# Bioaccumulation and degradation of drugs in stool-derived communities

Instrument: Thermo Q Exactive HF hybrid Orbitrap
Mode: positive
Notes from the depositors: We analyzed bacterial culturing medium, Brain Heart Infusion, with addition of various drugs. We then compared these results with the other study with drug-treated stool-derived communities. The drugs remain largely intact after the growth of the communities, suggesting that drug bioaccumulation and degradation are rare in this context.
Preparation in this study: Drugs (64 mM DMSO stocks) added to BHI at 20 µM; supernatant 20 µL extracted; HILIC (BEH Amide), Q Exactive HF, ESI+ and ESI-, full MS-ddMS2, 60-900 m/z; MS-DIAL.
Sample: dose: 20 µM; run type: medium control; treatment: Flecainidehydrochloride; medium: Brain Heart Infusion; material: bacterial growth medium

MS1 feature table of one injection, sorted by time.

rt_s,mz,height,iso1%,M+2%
170,325.703,3.7e5,-,-
170,67.290,3.2e5,-,-
170,159.076,4.4e6,-,-
170,188.176,4.2e6,-,-
170,238.155,3.0e6,-,-
170,566.293,2.4e6,-,-
170,678.321,2.4e6,38,-
170,393.225,1.3e6,-,-
170,402.272,1.2e6,-,-
170,189.087,1.1e6,-,-
170,218.186,1.0e6,-,-
170,228.171,7.4e5,-,-
170,545.257,6.5e5,-,-
170,558.289,5.0e5,-,-
170,202.123,4.6e5,-,-
170,494.272,4.6e5,-,-
170,418.193,3.7e5,-,-
170,476.235,3.7e5,-,-
170,203.139,4.4e6,9,-
170,301.151,2.9e6,-,-
170,282.118,2.8e6,-,-
170,283.650,2.1e6,29,-
170,458.225,2.1e6,25,29
170,373.256,1.6e6,-,-
170,379.209,1.5e6,-,-
170,359.193,1.3e6,-,-
170,408.234,1.2e6,-,-
170,371.240,8.8e5,-,-
170,354.213,8.6e5,-,-
170,365.219,7.7e5,-,-
170,610.332,5.8e5,-,-
170,388.219,5.7e5,-,-
170,113.071,5.3e5,-,-
170,232.119,5.2e5,-,-
170,264.169,4.3e5,-,-
170,272.124,4.2e5,-,-
171,79.022,4.0e6,-,-
171,274.213,2.9e6,14,-
171,204.098,2.7e6,-,-
171,131.129,1.9e6,-,-
171,212.139,1.8e6,-,-
171,227.655,1.6e6,46,-
171,364.154,1.6e6,-,-
171,415.194,1.5e6,-,-
171,198.053,1.4e6,-,-
171,447.227,1.2e6,-,-
171,164.129,6.9e5,-,-
171,649.864,5.8e5,-,-
171,552.230,4.4e6,30,-
171,326.183,4.2e6,19,-
171,170.092,3.7e6,-,-
171,454.303,2.7e6,28,-
171,713.420,2.4e6,39,-
171,723.365,2.0e6,123,-
171,315.166,1.7e6,-,-
171,213.171,1.5e6,-,-
171,211.108,1.4e6,-,-
171,511.250,1.3e6,27,-
171,343.234,1.3e6,-,-
171,374.204,7.1e5,-,-
171,533.267,6.8e5,67,-
171,385.220,6.8e5,-,-
171,372.188,5.6e5,-,-
171,173.021,5.0e5,-,-
171,395.745,4.9e5,-,-
171,427.230,4.9e5,-,-
171,251.653,4.1e5,-,-
171,473.309,3.8e5,-,-
172,334.161,4.5e6,11,-
172,644.308,4.4e6,35,-
172,290.135,3.7e6,17,-
172,341.218,3.2e6,12,-
172,387.187,1.8e6,-,-
172,502.299,1.4e6,-,-
172,278.135,1.4e6,-,-
172,450.257,1.4e6,19,-
172,519.293,1.2e6,31,-
172,319.150,1.1e6,-,-
172,680.019,1.1e6,-,-
172,428.214,1.0e6,-,-
172,131.333,7.3e5,-,-
172,157.134,6.7e5,-,-
172,434.225,5.8e5,-,-
172,582.288,5.3e5,-,-
172,131.336,5.2e5,-,-
172,268.166,4.8e5,-,-
172,757.374,4.6e5,-,-
172,405.782,4.6e5,-,-
172,404.233,3.6e5,-,-
172,495.257,3.5e5,-,-
172,468.293,3.5e5,-,-
172,626.314,3.2e5,-,-
172,252.108,3.4e6,13,-
172,463.204,2.1e6,19,36
172,234.097,1.9e6,-,-
172,120.066,1.8e6,-,-
172,348.071,1.7e6,-,-
172,443.218,1.5e6,62,-
172,351.203,1.1e6,-,-
172,288.228,9.8e5,-,-
